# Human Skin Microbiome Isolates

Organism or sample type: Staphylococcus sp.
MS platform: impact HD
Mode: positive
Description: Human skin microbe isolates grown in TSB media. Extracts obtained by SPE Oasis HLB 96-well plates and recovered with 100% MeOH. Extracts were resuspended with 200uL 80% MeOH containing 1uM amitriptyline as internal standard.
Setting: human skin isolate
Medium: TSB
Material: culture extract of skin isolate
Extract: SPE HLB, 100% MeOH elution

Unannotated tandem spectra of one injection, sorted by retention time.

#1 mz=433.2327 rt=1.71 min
70.026 / 70 | 86.060 / 76 | 110.038 / 50 | 120.050 / 116 | 124.010 / 112
129.073 / 86 | 138.024 / 182 | 201.103 / 83 | 229.136 / 245 | 231.093 / 46
235.088 / 145 | 239.119 / 189 | 261.107 / 80 | 317.069 / 46 | 335.082 / 98
336.179 / 531 | 337.182 / 109 | 433.236 / 999

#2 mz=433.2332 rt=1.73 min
70.026 / 48 | 86.061 / 87 | 120.050 / 92 | 124.009 / 81 | 129.073 / 78
138.024 / 139 | 158.066 / 54 | 197.107 / 74 | 201.103 / 93 | 229.136 / 161
231.095 / 61 | 235.089 / 88 | 239.119 / 161 | 261.108 / 86 | 335.082 / 97
336.178 / 509 | 337.182 / 113 | 433.236 / 999

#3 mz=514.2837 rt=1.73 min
70.026 / 73 | 129.073 / 60 | 130.021 / 77 | 130.057 / 286 | 136.048 / 71
147.050 / 348 | 148.050 / 99 | 156.052 / 48 | 217.112 / 120 | 225.141 / 173
227.084 / 75 | 243.153 / 161 | 244.112 / 999 | 244.148 / 130 | 245.115 / 219
261.108 / 87 | 336.108 / 64 | 449.195 / 89

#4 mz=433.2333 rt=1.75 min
70.026 / 48 | 86.061 / 71 | 120.050 / 101 | 124.009 / 61 | 129.073 / 88
138.025 / 165 | 158.066 / 74 | 173.105 / 47 | 201.101 / 88 | 229.137 / 135
231.095 / 74 | 235.087 / 109 | 239.119 / 185 | 261.106 / 95 | 335.081 / 57
336.178 / 520 | 337.182 / 165 | 433.235 / 999

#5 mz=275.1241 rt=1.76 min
84.009 / 53 | 110.039 / 110 | 118.034 / 401 | 120.050 / 509 | 121.054 / 49
130.035 / 176 | 132.052 / 267 | 142.037 / 59 | 143.046 / 95 | 144.053 / 312
146.033 / 999 | 147.036 / 81 | 157.050 / 46 | 158.058 / 205 | 170.036 / 97
186.069 / 71 | 188.048 / 330 | 231.093 / 48

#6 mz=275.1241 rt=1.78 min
84.009 / 73 | 103.021 / 59 | 110.039 / 129 | 118.035 / 360 | 120.050 / 488
121.052 / 60 | 130.036 / 138 | 132.052 / 290 | 142.037 / 65 | 143.046 / 100
144.053 / 323 | 146.033 / 999 | 147.036 / 54 | 158.058 / 207 | 170.036 / 165
186.067 / 66 | 188.048 / 338 | 231.094 / 66

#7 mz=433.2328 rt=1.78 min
86.061 / 65 | 120.051 / 133 | 129.073 / 76 | 136.048 / 52 | 138.025 / 182
158.066 / 53 | 173.104 / 81 | 175.096 / 48 | 197.108 / 61 | 201.100 / 62
229.136 / 110 | 231.096 / 75 | 235.087 / 111 | 239.119 / 171 | 261.108 / 65
336.179 / 527 | 337.182 / 97 | 433.236 / 999

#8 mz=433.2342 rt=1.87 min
86.061 / 102 | 120.051 / 92 | 129.073 / 61 | 136.048 / 46 | 138.025 / 161
155.056 / 40 | 158.067 / 59 | 173.104 / 61 | 197.108 / 76 | 201.101 / 61
231.094 / 64 | 235.087 / 136 | 239.119 / 186 | 261.107 / 102 | 335.080 / 44
336.178 / 531 | 337.181 / 121 | 433.235 / 999

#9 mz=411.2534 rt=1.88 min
70.026 / 155 | 72.042 / 62 | 116.040 / 232 | 171.125 / 113 | 183.126 / 30
213.104 / 999 | 214.107 / 151

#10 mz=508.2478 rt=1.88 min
86.061 / 112 | 110.039 / 999 | 120.050 / 62 | 129.074 / 83 | 136.048 / 78
156.052 / 64 | 166.037 / 54 | 169.110 / 57 | 181.083 / 57 | 209.082 / 107
227.095 / 513 | 228.098 / 66 | 261.108 / 118 | 391.200 / 299 | 392.204 / 72
419.196 / 161 | 420.199 / 57 | 508.248 / 364

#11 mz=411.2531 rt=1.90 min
70.026 / 144 | 72.042 / 56 | 116.039 / 210 | 171.125 / 122 | 213.103 / 999
214.107 / 145

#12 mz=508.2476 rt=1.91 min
70.027 / 42 | 86.061 / 109 | 110.040 / 999 | 111.042 / 85 | 129.073 / 49
136.047 / 72 | 156.050 / 65 | 181.083 / 52 | 209.083 / 121 | 227.095 / 572
228.097 / 76 | 261.107 / 80 | 391.201 / 375 | 392.205 / 90 | 419.197 / 210
420.199 / 58 | 437.208 / 52 | 508.247 / 443

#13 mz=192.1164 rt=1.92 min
77.001 / 37 | 79.017 / 115 | 98.940 / 34 | 103.021 / 220 | 105.037 / 999
106.041 / 61

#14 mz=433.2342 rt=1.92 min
70.026 / 41 | 86.060 / 84 | 110.038 / 37 | 120.050 / 88 | 129.072 / 52
136.047 / 47 | 138.024 / 210 | 158.067 / 53 | 197.108 / 49 | 201.103 / 55
231.094 / 71 | 235.088 / 123 | 239.119 / 220 | 261.108 / 58 | 336.179 / 571
337.181 / 113 | 405.239 / 35 | 433.235 / 999

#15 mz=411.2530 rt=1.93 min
70.026 / 144 | 72.042 / 60 | 116.040 / 199 | 171.125 / 122 | 213.103 / 999
214.106 / 139

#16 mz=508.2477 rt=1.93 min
86.060 / 94 | 110.039 / 999 | 111.042 / 74 | 129.073 / 42 | 136.049 / 41
156.051 / 57 | 166.035 / 46 | 181.085 / 35 | 209.083 / 101 | 223.137 / 35
227.095 / 541 | 228.098 / 70 | 391.201 / 280 | 392.203 / 78 | 419.197 / 176
420.199 / 62 | 437.207 / 56 | 508.248 / 425

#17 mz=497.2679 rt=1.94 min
70.026 / 106 | 110.040 / 50 | 116.040 / 47 | 127.057 / 266 | 129.074 / 62
133.032 / 98 | 147.049 / 60 | 155.055 / 494 | 156.058 / 69 | 197.107 / 92
213.067 / 146 | 230.095 / 999 | 231.098 / 139 | 244.111 / 114 | 322.125 / 83
391.186 / 64 | 435.215 / 202 | 436.218 / 44

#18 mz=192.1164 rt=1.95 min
77.001 / 30 | 79.017 / 144 | 91.020 / 32 | 95.015 / 31 | 103.021 / 152
105.037 / 999 | 106.040 / 36 | 135.064 / 33

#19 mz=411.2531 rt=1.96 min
70.026 / 148 | 72.043 / 45 | 116.040 / 215 | 171.125 / 118 | 213.104 / 999
214.107 / 130

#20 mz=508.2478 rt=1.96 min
86.061 / 88 | 110.039 / 999 | 111.042 / 75 | 138.038 / 40 | 156.051 / 62
166.037 / 49 | 181.085 / 40 | 209.083 / 114 | 227.095 / 501 | 228.098 / 80
373.189 / 34 | 391.201 / 291 | 392.203 / 98 | 419.196 / 192 | 420.200 / 57
437.207 / 51 | 490.236 / 34 | 508.248 / 435

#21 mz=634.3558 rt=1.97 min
129.074 / 168 | 136.048 / 59 | 147.050 / 158 | 227.085 / 79 | 244.112 / 999
244.148 / 112 | 245.079 / 63 | 245.115 / 145 | 256.149 / 101 | 292.152 / 138
328.155 / 88 | 341.171 / 215 | 343.186 / 75 | 344.174 / 58 | 391.226 / 202
392.157 / 90 | 571.322 / 73 | 634.355 / 115

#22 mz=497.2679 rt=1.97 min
70.026 / 94 | 86.061 / 67 | 110.038 / 66 | 116.040 / 45 | 127.057 / 298
129.073 / 95 | 133.032 / 86 | 136.047 / 43 | 155.056 / 492 | 156.056 / 53
197.107 / 64 | 213.067 / 142 | 230.095 / 999 | 231.098 / 151 | 244.112 / 105
278.096 / 45 | 322.126 / 69 | 435.214 / 158

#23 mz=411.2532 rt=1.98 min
70.026 / 151 | 72.042 / 52 | 116.040 / 206 | 171.125 / 112 | 213.103 / 999
214.107 / 132

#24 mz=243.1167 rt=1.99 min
70.026 / 227 | 84.008 / 999 | 84.045 / 108 | 86.061 / 961 | 87.064 / 76
91.020 / 93 | 110.039 / 273 | 111.043 / 82 | 120.050 / 284 | 129.036 / 363
130.036 / 151 | 130.056 / 87 | 154.046 / 100 | 156.050 / 79 | 169.109 / 127
181.074 / 105 | 197.106 / 440 | 241.080 / 83

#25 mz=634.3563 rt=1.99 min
129.073 / 153 | 147.050 / 151 | 181.074 / 61 | 227.084 / 68 | 244.112 / 999
244.148 / 125 | 245.078 / 65 | 245.115 / 143 | 256.150 / 102 | 292.152 / 124
328.154 / 82 | 341.171 / 178 | 343.187 / 88 | 391.225 / 205 | 392.155 / 106
392.228 / 48 | 571.321 / 69 | 634.356 / 118

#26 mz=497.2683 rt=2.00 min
70.026 / 116 | 86.061 / 52 | 110.040 / 39 | 116.040 / 37 | 127.057 / 250
129.074 / 42 | 133.032 / 81 | 147.050 / 43 | 155.055 / 419 | 156.058 / 71
213.068 / 177 | 230.095 / 999 | 231.097 / 128 | 244.112 / 109 | 278.096 / 51
322.127 / 70 | 391.189 / 45 | 435.215 / 130

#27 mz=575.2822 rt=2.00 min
70.027 / 203 | 110.040 / 113 | 120.050 / 454 | 187.086 / 184 | 198.103 / 119
213.103 / 264 | 217.063 / 151 | 217.114 / 800 | 218.116 / 132 | 226.099 / 364
244.112 / 182 | 245.111 / 483 | 323.161 / 113 | 331.150 / 623 | 332.153 / 157
428.208 / 999 | 429.213 / 270 | 575.283 / 335

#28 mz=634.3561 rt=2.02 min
129.073 / 158 | 147.050 / 140 | 181.075 / 58 | 227.085 / 68 | 244.112 / 999
244.149 / 104 | 245.079 / 54 | 245.114 / 145 | 256.150 / 104 | 292.152 / 116
328.155 / 84 | 341.171 / 152 | 343.187 / 84 | 391.226 / 211 | 392.156 / 86
392.229 / 65 | 571.323 / 80 | 634.355 / 104

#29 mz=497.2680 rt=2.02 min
70.026 / 95 | 86.061 / 65 | 110.039 / 52 | 127.057 / 272 | 129.072 / 57
133.032 / 81 | 136.047 / 40 | 147.049 / 41 | 155.056 / 492 | 156.057 / 59
197.108 / 34 | 213.067 / 149 | 230.095 / 999 | 231.097 / 129 | 240.154 / 43
244.113 / 112 | 322.127 / 41 | 435.216 / 107

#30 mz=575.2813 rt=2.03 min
70.026 / 207 | 120.050 / 357 | 129.073 / 132 | 187.086 / 187 | 198.101 / 131
213.104 / 330 | 217.063 / 128 | 217.113 / 661 | 218.118 / 158 | 226.100 / 293
234.090 / 126 | 244.112 / 213 | 245.111 / 484 | 331.149 / 639 | 332.152 / 140
428.207 / 999 | 429.212 / 277 | 575.283 / 261

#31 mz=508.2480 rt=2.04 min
86.061 / 92 | 110.040 / 999 | 111.042 / 68 | 138.038 / 34 | 156.051 / 57
166.036 / 36 | 181.085 / 47 | 209.083 / 118 | 227.095 / 486 | 228.098 / 72
391.200 / 289 | 392.203 / 80 | 419.197 / 153 | 420.200 / 47 | 437.206 / 51
508.248 / 385

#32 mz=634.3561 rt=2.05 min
129.073 / 153 | 147.049 / 156 | 181.074 / 54 | 227.085 / 52 | 244.112 / 999
244.148 / 116 | 245.078 / 79 | 245.115 / 167 | 256.149 / 111 | 292.152 / 117
328.154 / 86 | 341.171 / 156 | 343.186 / 95 | 391.225 / 219 | 392.156 / 90
392.230 / 56 | 571.322 / 78 | 634.355 / 119

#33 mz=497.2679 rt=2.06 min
70.027 / 145 | 86.060 / 50 | 110.040 / 37 | 127.057 / 313 | 129.074 / 62
133.032 / 105 | 136.047 / 47 | 147.049 / 57 | 155.056 / 486 | 156.057 / 55
213.067 / 165 | 230.095 / 999 | 231.098 / 122 | 240.153 / 39 | 244.112 / 95
250.139 / 45 | 322.127 / 34 | 435.214 / 86

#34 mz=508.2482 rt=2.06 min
86.061 / 89 | 110.039 / 999 | 111.042 / 68 | 138.038 / 34 | 156.051 / 50
166.036 / 38 | 181.086 / 37 | 209.083 / 109 | 227.095 / 478 | 228.098 / 63
391.201 / 276 | 392.204 / 80 | 419.197 / 168 | 420.199 / 48 | 437.207 / 43
508.248 / 357

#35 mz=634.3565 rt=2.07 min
129.073 / 160 | 147.050 / 158 | 181.075 / 62 | 227.085 / 55 | 244.112 / 999
244.148 / 117 | 245.078 / 62 | 245.114 / 137 | 256.149 / 99 | 292.151 / 133
328.154 / 86 | 341.171 / 162 | 343.187 / 82 | 391.226 / 209 | 392.155 / 96
392.230 / 50 | 571.321 / 81 | 634.356 / 117

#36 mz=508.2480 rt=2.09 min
86.061 / 94 | 110.039 / 999 | 111.042 / 73 | 138.038 / 35 | 156.051 / 56
166.036 / 41 | 181.085 / 38 | 209.083 / 103 | 227.095 / 465 | 228.098 / 65
254.134 / 32 | 391.201 / 280 | 392.204 / 74 | 419.196 / 165 | 420.200 / 49
437.207 / 47 | 508.247 / 345

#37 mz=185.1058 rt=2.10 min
69.031 / 133 | 70.026 / 51 | 72.006 / 85 | 85.003 / 53 | 86.060 / 999
97.032 / 78 | 98.940 / 73 | 110.039 / 62 | 112.080 / 572 | 113.002 / 381
114.058 / 221 | 115.025 / 56 | 128.029 / 297 | 137.044 / 78 | 140.079 / 170
157.106 / 57 | 167.035 / 58 | 183.069 / 188

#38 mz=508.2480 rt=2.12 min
86.061 / 93 | 110.039 / 999 | 111.042 / 76 | 138.038 / 36 | 156.051 / 54
166.036 / 44 | 181.085 / 43 | 209.083 / 116 | 227.096 / 469 | 228.098 / 67
391.201 / 277 | 392.204 / 77 | 419.197 / 168 | 420.200 / 49 | 437.207 / 50
508.247 / 372

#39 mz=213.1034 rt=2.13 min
70.026 / 999 | 86.060 / 248 | 98.026 / 173 | 105.037 / 114 | 110.039 / 172
114.059 / 141 | 116.041 / 270 | 132.928 / 96 | 138.099 / 352 | 140.022 / 84
143.048 / 82 | 153.038 / 92 | 154.048 / 507 | 167.038 / 141 | 169.051 / 94
183.125 / 191 | 185.087 / 161 | 211.124 / 202

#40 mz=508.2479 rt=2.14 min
86.061 / 93 | 110.039 / 999 | 111.042 / 63 | 138.038 / 35 | 156.051 / 64
166.036 / 42 | 181.085 / 38 | 209.083 / 102 | 227.095 / 470 | 228.098 / 69
391.201 / 273 | 392.204 / 76 | 419.197 / 166 | 420.200 / 50 | 437.206 / 43
490.237 / 31 | 508.248 / 382

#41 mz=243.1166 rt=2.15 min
69.031 / 40 | 70.027 / 71 | 84.008 / 999 | 84.044 / 42 | 86.061 / 723
87.063 / 37 | 110.039 / 160 | 111.042 / 35 | 113.076 / 35 | 120.051 / 106
129.037 / 200 | 130.035 / 46 | 141.075 / 80 | 152.081 / 93 | 169.109 / 112
197.049 / 50 | 197.107 / 497 | 241.078 / 56

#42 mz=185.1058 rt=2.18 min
69.031 / 193 | 70.027 / 84 | 72.006 / 95 | 84.008 / 50 | 84.044 / 72
86.061 / 999 | 97.030 / 57 | 109.046 / 41 | 112.081 / 593 | 113.003 / 349
114.060 / 182 | 128.028 / 273 | 137.044 / 61 | 140.079 / 148 | 144.037 / 41
157.105 / 59 | 183.073 / 56 | 185.105 / 95

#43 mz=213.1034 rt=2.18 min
70.026 / 999 | 86.061 / 306 | 98.026 / 198 | 103.022 / 141 | 105.036 / 163
110.038 / 180 | 114.060 / 220 | 138.100 / 348 | 140.019 / 125 | 150.942 / 139
154.048 / 356 | 155.127 / 119 | 167.036 / 246 | 169.050 / 119 | 183.125 / 151
185.085 / 424 | 211.123 / 223 | 213.104 / 127

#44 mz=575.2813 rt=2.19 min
70.026 / 235 | 120.050 / 358 | 185.069 / 264 | 213.104 / 294 | 217.114 / 636
226.100 / 306 | 229.136 / 999 | 245.111 / 403 | 268.114 / 167 | 312.180 / 254
331.150 / 559 | 332.116 / 225 | 350.129 / 174 | 376.181 / 286 | 428.208 / 829
429.211 / 222 | 514.285 / 203 | 575.282 / 214

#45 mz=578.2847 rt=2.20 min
70.026 / 184 | 120.050 / 281 | 185.070 / 269 | 203.082 / 146 | 217.114 / 353
226.100 / 211 | 229.136 / 999 | 230.139 / 156 | 245.111 / 205 | 268.115 / 156
312.179 / 236 | 331.150 / 391 | 332.116 / 193 | 350.127 / 163 | 376.181 / 294
428.207 / 532 | 429.210 / 150 | 514.284 / 186

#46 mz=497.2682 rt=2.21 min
70.026 / 114 | 86.061 / 35 | 127.057 / 291 | 129.073 / 43 | 133.032 / 87
155.056 / 462 | 156.058 / 57 | 213.068 / 160 | 214.070 / 30 | 230.095 / 999
231.098 / 146 | 240.153 / 45 | 244.111 / 43 | 250.138 / 34

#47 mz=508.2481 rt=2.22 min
86.061 / 93 | 110.039 / 999 | 111.042 / 69 | 138.038 / 36 | 156.051 / 59
166.037 / 40 | 181.086 / 40 | 209.083 / 112 | 227.095 / 469 | 228.098 / 67
391.201 / 275 | 392.204 / 81 | 419.197 / 173 | 420.200 / 52 | 437.208 / 45
508.248 / 391

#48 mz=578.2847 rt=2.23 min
70.026 / 119 | 120.051 / 148 | 185.070 / 241 | 203.082 / 132 | 217.114 / 221
226.100 / 125 | 229.137 / 999 | 230.140 / 161 | 245.111 / 132 | 259.059 / 124
268.114 / 172 | 312.180 / 248 | 331.150 / 232 | 332.116 / 215 | 350.128 / 176
376.181 / 305 | 428.208 / 326 | 514.284 / 220

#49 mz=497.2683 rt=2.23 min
70.026 / 91 | 86.061 / 30 | 127.057 / 288 | 133.032 / 84 | 155.056 / 457
156.058 / 53 | 213.067 / 157 | 230.095 / 999 | 231.098 / 138 | 240.154 / 39
250.138 / 36

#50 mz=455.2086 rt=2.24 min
70.026 / 186 | 84.008 / 56 | 86.061 / 44 | 102.022 / 34 | 129.073 / 50
167.057 / 92 | 169.109 / 88 | 185.142 / 37 | 195.055 / 76 | 213.067 / 58
215.119 / 999 | 216.123 / 151 | 241.064 / 36 | 245.096 / 75

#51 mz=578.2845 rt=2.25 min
70.027 / 125 | 120.050 / 164 | 185.070 / 250 | 203.082 / 141 | 217.113 / 247
226.100 / 128 | 229.136 / 999 | 230.139 / 155 | 245.111 / 136 | 259.059 / 134
268.114 / 179 | 312.179 / 228 | 331.150 / 238 | 332.116 / 197 | 350.127 / 166
376.181 / 296 | 428.207 / 320 | 514.284 / 193

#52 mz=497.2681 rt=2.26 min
70.026 / 107 | 127.057 / 300 | 133.032 / 84 | 155.056 / 471 | 156.058 / 49
213.067 / 164 | 215.120 / 34 | 230.095 / 999 | 231.098 / 140 | 240.154 / 37
250.139 / 36

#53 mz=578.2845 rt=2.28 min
70.027 / 156 | 120.050 / 173 | 185.070 / 277 | 203.082 / 144 | 217.114 / 246
226.100 / 135 | 229.136 / 999 | 230.140 / 166 | 245.111 / 138 | 259.059 / 136
268.114 / 169 | 312.180 / 245 | 331.150 / 246 | 332.116 / 209 | 350.128 / 173
376.181 / 290 | 428.207 / 342 | 514.284 / 194

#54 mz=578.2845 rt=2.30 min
70.026 / 139 | 120.018 / 114 | 120.051 / 133 | 185.070 / 270 | 203.082 / 138
217.112 / 188 | 226.100 / 115 | 229.137 / 999 | 230.140 / 148 | 259.059 / 137
268.115 / 173 | 312.180 / 244 | 331.150 / 191 | 332.116 / 201 | 350.127 / 177
376.181 / 287 | 428.208 / 255 | 514.284 / 199

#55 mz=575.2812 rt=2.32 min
70.026 / 126 | 120.017 / 120 | 185.070 / 259 | 203.082 / 141 | 217.108 / 239
229.137 / 999 | 245.111 / 134 | 259.059 / 157 | 268.115 / 174 | 312.180 / 251
314.159 / 203 | 331.150 / 209 | 332.116 / 214 | 350.128 / 199 | 358.170 / 119
376.181 / 296 | 428.208 / 293 | 514.284 / 222

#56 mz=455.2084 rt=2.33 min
70.026 / 155 | 84.008 / 60 | 86.061 / 54 | 102.022 / 35 | 110.040 / 33
129.073 / 37 | 153.113 / 35 | 167.057 / 81 | 169.109 / 95 | 181.111 / 34
183.126 / 40 | 185.143 / 44 | 195.055 / 74 | 209.108 / 36 | 213.067 / 54
215.119 / 999 | 216.123 / 144 | 241.065 / 40

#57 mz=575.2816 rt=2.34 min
70.026 / 164 | 120.050 / 155 | 185.070 / 290 | 203.082 / 152 | 217.104 / 330
229.137 / 999 | 245.111 / 159 | 259.059 / 155 | 268.115 / 180 | 312.180 / 267
314.159 / 351 | 331.150 / 244 | 332.116 / 212 | 350.128 / 184 | 363.168 / 150
376.181 / 303 | 428.208 / 342 | 514.284 / 230

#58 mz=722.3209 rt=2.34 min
195.091 / 34 | 203.098 / 30 | 215.119 / 68 | 217.063 / 36 | 226.100 / 61
234.091 / 35 | 244.113 / 39 | 267.101 / 85 | 295.098 / 46 | 323.160 / 71
328.155 / 52 | 331.151 / 186 | 392.156 / 83 | 428.208 / 999 | 429.211 / 238
430.212 / 46 | 722.320 / 63

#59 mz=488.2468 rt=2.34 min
70.026 / 229 | 86.060 / 84 | 120.050 / 427 | 129.073 / 115 | 130.021 / 133
147.049 / 367 | 183.127 / 145 | 215.118 / 83 | 216.104 / 149 | 217.113 / 449
244.112 / 999 | 244.148 / 92 | 245.113 / 469 | 263.091 / 126 | 263.160 / 95
311.184 / 85 | 341.171 / 637 | 342.173 / 137

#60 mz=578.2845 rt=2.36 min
70.026 / 191 | 120.050 / 206 | 185.070 / 270 | 217.101 / 569 | 229.136 / 999
235.101 / 186 | 245.111 / 180 | 266.109 / 187 | 268.115 / 197 | 312.180 / 246
314.159 / 479 | 331.151 / 285 | 332.117 / 229 | 350.128 / 203 | 363.168 / 197
376.181 / 302 | 428.208 / 431 | 514.285 / 219
